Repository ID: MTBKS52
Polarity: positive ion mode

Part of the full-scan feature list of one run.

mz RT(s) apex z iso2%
683.106 228 1.6e1 - -
407.162 229 1.9e1 - -
201.012 230 1.6e1 - -
110.020 230 1.3e1 - -
130.972 231 3.1e1 - -
186.959 231 1.6e1 - -
604.147 231 1.0e1 - -
130.010 231 6.1e0 - -
600.110 232 4.2e1 - -
629.119 232 1.2e1 - -
1202.242 232 7.9e0 - -
567.931 233 1.8e1 - -
1151.274 233 1.3e1 - -
549.171 233 9.1e0 - -
548.157 233 3.7e1 - -
169.054 234 1.2e1 - -
667.092 235 2.6e1 - -
401.160 235 7.1e0 - -
100.511 235 7.1e0 - -
627.144 236 2.6e1 - -
333.036 236 2.4e1 - -
102.094 237 2.9e1 - -
142.969 237 1.6e1 - -
787.171 237 9.1e0 - -
112.965 238 1.3e1 - -
182.989 238 1.6e1 - -
727.217 239 4.2e1 - -
110.020 239 1.5e1 - -
525.258 239 4.1e0 - -
291.182 239 4.3e1 - -
128.953 239 3.6e1 - -
172.002 239 8.1e0 - -
100.512 240 1.2e1 - -
159.974 240 9.1e0 - -
156.976 241 5.1e0 - -
263.136 241 9.1e0 - -
143.963 241 8.1e0 - -
191.148 242 1.9e1 - -
236.945 242 7.1e0 - -
432.281 243 3.5e1 - -
452.234 243 2.2e1 - -
708.060 244 9.1e0 - -
958.148 244 2.1e1 - -
503.202 244 1.4e1 - -
100.509 245 1.2e1 - -
436.020 246 4.3e1 - -
842.108 246 5.1e0 - -
128.957 247 3.6e1 - -
145.944 247 9.6e0 - -
197.122 248 6.6e0 - -
112.020 248 8.1e0 - -
111.522 248 4.1e0 - -
141.059 249 1.5e1 - -
331.548 249 1.5e1 - -
445.121 249 3.0e1 - -
603.107 249 2.9e1 - -
110.016 250 9.1e0 - -
310.043 250 2.8e1 - -
107.074 251 9.1e0 - -
169.980 252 1.3e1 - -
155.002 253 3.3e1 - -
597.168 253 3.3e1 - -
143.967 253 8.1e0 - -
484.227 253 7.2e0 - -
112.016 254 1.0e1 - -
130.972 254 3.0e1 - -
111.985 254 1.4e1 - -
369.126 254 1.1e1 - -
185.985 255 1.4e1 - -
237.194 255 4.4e1 - -
115.969 256 9.1e0 - -
601.115 256 1.2e1 - -
1189.295 257 1.6e1 - -
529.052 257 3.7e1 - -
636.249 257 2.6e1 - -
142.969 258 1.2e1 - -
130.970 259 3.8e1 - -
186.962 259 2.4e1 - -
182.984 259 2.4e1 - -
100.510 259 9.1e0 - -
114.973 260 7.1e0 - -
834.217 260 6.1e0 - -
102.093 261 2.7e1 - -
579.177 261 2.2e1 - -
105.035 263 3.3e1 - -
337.063 263 2.7e1 - -
811.107 263 4.3e1 - -
810.113 263 3.8e1 - -
567.185 263 1.7e1 - -
771.202 264 4.1e1 - -
773.201 264 1.6e1 - -
102.015 264 5.1e0 - -
772.223 264 2.1e1 - -
143.958 264 8.6e0 - -
541.218 264 8.1e0 - -
657.150 265 1.3e1 - -
143.110 265 1.3e1 - -
841.134 265 3.6e1 - -
663.128 265 2.0e1 - -
820.195 265 1.9e1 - -
